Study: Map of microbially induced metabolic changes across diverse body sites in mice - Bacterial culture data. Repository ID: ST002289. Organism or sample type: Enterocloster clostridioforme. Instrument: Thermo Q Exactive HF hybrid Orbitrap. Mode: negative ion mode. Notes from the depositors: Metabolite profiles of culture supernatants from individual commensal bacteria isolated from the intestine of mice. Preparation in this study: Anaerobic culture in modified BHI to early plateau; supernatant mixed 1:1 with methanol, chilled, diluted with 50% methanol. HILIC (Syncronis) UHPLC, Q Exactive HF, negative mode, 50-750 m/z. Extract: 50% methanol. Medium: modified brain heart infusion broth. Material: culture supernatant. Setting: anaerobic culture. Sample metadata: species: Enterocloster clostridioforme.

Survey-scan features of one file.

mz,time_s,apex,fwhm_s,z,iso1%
134.865,478,6.3e4,14,-,-
468.280,478,4.9e4,7,1,24
326.132,478,1.9e4,4,-,-
715.276,478,1.7e4,3,-,-
370.158,478,1.7e4,4,-,-
228.797,478,1.5e4,19,-,-
136.861,478,1.2e4,14,-,-
469.203,478,1.1e4,7,-,-
602.280,479,8.3e4,10,1,32
206.102,479,5.8e4,5,1,8
306.093,479,5.3e4,33,-,-
136.862,479,4.3e4,14,-,-
320.127,479,3.4e4,3,-,-
260.103,479,3.3e4,3,-,-
98.906,479,1.8e4,24,-,-
576.232,479,1.7e4,4,-,-
696.391,479,1.2e4,5,1,42
144.977,479,1.1e4,18,-,-
624.262,479,1.0e4,9,1,32
484.203,479,1.0e4,3,-,-
173.092,479,9.5e4,4,-,-
242.077,479,9.4e4,5,1,9
626.313,479,8.4e4,3,-,-
687.417,479,8.2e4,7,1,39
314.171,479,6.7e4,3,1,15
378.176,479,5.0e4,4,1,19
544.242,479,4.8e4,3,1,23
212.114,479,2.5e4,3,-,-
303.166,479,1.7e4,5,-,-
313.114,479,1.6e4,4,-,-
408.080,479,1.5e4,20,-,-
146.082,479,1.5e4,6,-,-
349.171,479,1.5e4,5,-,-
431.249,479,1.2e4,4,-,-
560.270,479,9.9e3,6,-,-
344.181,480,4.2e4,7,-,-
400.168,480,2.1e4,3,-,-
322.139,480,1.9e4,7,-,-
284.160,481,3.5e4,4,-,-
672.234,481,1.8e4,4,-,-
230.063,482,4.5e4,5,-,-
254.025,482,2.8e4,4,-,-
290.113,482,2.6e4,5,-,-
413.239,482,2.3e4,9,-,-
202.011,482,2.2e4,4,-,-
158.043,482,1.9e4,4,-,-
386.119,482,1.8e4,3,-,-
72.009,482,1.7e4,4,-,-
363.176,482,1.3e4,6,-,-
225.048,482,1.3e4,4,-,-
256.140,482,1.2e4,4,-,-
249.090,482,1.2e4,4,-,-
617.295,482,1.1e4,4,-,-
203.028,482,1.1e4,4,-,-
414.234,482,1.1e4,4,-,-
385.207,482,8.8e4,6,1,17
343.197,482,8.6e4,3,1,16
377.084,482,8.3e4,4,-,-
431.138,482,7.7e4,4,1,13
630.296,482,6.8e4,2,1,13
357.213,482,4.7e4,4,-,-
156.027,482,4.5e4,4,-,-
229.079,482,3.9e4,3,-,-
193.072,482,3.6e4,4,1,10
400.090,482,3.5e4,4,-,-
471.073,482,3.4e4,4,1,18
379.081,482,3.4e4,4,-,-
523.087,482,3.0e4,4,-,-
484.275,482,2.2e4,10,1,23
528.152,482,2.2e4,3,-,-
631.300,482,2.0e4,3,-,-
286.077,482,1.7e4,20,-,-
342.140,482,1.7e4,3,-,-
522.291,482,1.4e4,5,-,-
469.019,482,1.3e4,4,-,-
251.102,482,1.3e4,3,-,-
349.097,482,1.3e4,5,-,-
357.140,482,1.2e4,3,-,-
281.113,482,1.2e4,3,-,-
233.969,482,1.2e4,4,-,-
404.103,482,1.1e4,3,-,-
327.116,483,6.4e4,5,-,-
397.218,483,5.8e4,3,-,-
718.373,483,4.5e4,3,1,36
315.166,483,3.5e4,4,-,-
341.181,483,2.8e4,7,1,15
290.087,483,2.7e4,10,1,12
617.273,483,1.4e4,5,1,36
278.113,483,1.4e4,4,-,-
393.186,483,1.4e4,6,-,-
476.150,483,1.3e4,4,-,-
281.110,483,1.2e4,4,-,-
265.093,484,2.1e4,4,-,-
472.239,484,6.9e4,3,-,-
548.245,484,3.5e4,3,-,-
352.148,484,1.2e4,6,-,-
553.259,484,1.2e4,3,-,-
350.135,484,1.1e4,5,-,-
285.105,484,1.1e4,7,-,-
454.265,485,3.5e4,4,1,21
